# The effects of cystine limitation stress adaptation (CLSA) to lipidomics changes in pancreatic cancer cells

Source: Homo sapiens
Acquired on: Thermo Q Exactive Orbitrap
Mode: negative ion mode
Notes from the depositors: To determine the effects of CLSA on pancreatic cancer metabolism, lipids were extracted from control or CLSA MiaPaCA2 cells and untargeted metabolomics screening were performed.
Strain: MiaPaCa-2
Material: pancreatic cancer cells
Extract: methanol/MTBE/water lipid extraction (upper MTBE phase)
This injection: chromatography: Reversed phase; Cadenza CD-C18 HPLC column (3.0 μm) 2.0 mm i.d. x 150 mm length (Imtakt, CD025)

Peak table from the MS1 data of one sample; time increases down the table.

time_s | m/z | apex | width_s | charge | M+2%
910 | 333.0178 | 8.0e4 | 19 | - | -
910 | 287.0323 | 7.7e4 | 37 | - | -
910 | 844.5763 | 7.7e4 | 12 | - | -
913 | 836.5718 | 4.3e5 | 11 | - | -
913 | 818.5614 | 1.1e5 | 25 | - | -
913 | 563.2713 | 7.6e4 | 29 | - | -
913 | 846.5913 | 7.1e4 | 23 | - | -
913 | 491.2496 | 6.6e4 | 48 | - | -
913 | 357.1186 | 6.4e4 | 97 | - | -
913 | 335.0135 | 6.0e4 | 21 | - | -
915 | 804.4860 | 8.9e4 | 11 | - | -
915 | 301.0114 | 5.8e4 | 14 | - | -
918 | 872.5497 | 3.1e5 | 14 | 1 | -
918 | 397.3323 | 3.1e5 | 15 | - | -
918 | 775.5364 | 8.2e4 | 23 | - | -
918 | 162.0204 | 5.9e4 | 35 | - | -
921 | 702.5192 | 5.3e5 | 14 | 1 | -
921 | 796.5176 | 2.8e5 | 16 | 1 | -
921 | 195.0666 | 5.4e4 | 32 | - | -
921 | 531.2067 | 5.3e4 | 22 | - | -
924 | 610.4477 | 1.8e5 | 11 | - | -
924 | 782.5376 | 1.0e5 | 39 | - | -
924 | 222.9838 | 6.4e4 | 40 | - | -
927 | 822.5322 | 5.6e5 | 21 | 1 | -
927 | 465.2341 | 1.2e5 | 56 | - | -
927 | 307.1399 | 1.1e5 | 242 | - | -
927 | 401.1061 | 9.5e4 | 27 | - | -
927 | 607.2972 | 7.0e4 | 21 | - | -
927 | 501.1959 | 6.2e4 | 69 | - | -
927 | 423.3264 | 5.7e4 | 18 | - | -
927 | 415.0210 | 5.4e4 | 45 | - | -
929 | 508.2033 | 9.9e4 | 21 | - | -
929 | 230.9863 | 9.6e4 | 21 | - | -
929 | 510.2190 | 9.2e4 | 21 | - | -
929 | 429.1384 | 9.0e4 | 137 | - | -
929 | 450.1973 | 8.6e4 | 21 | - | -
929 | 349.1866 | 8.4e4 | 29 | - | -
929 | 595.2975 | 7.7e4 | 76 | - | -
929 | 422.1663 | 7.6e4 | 26 | - | -
929 | 496.2031 | 7.5e4 | 21 | - | -
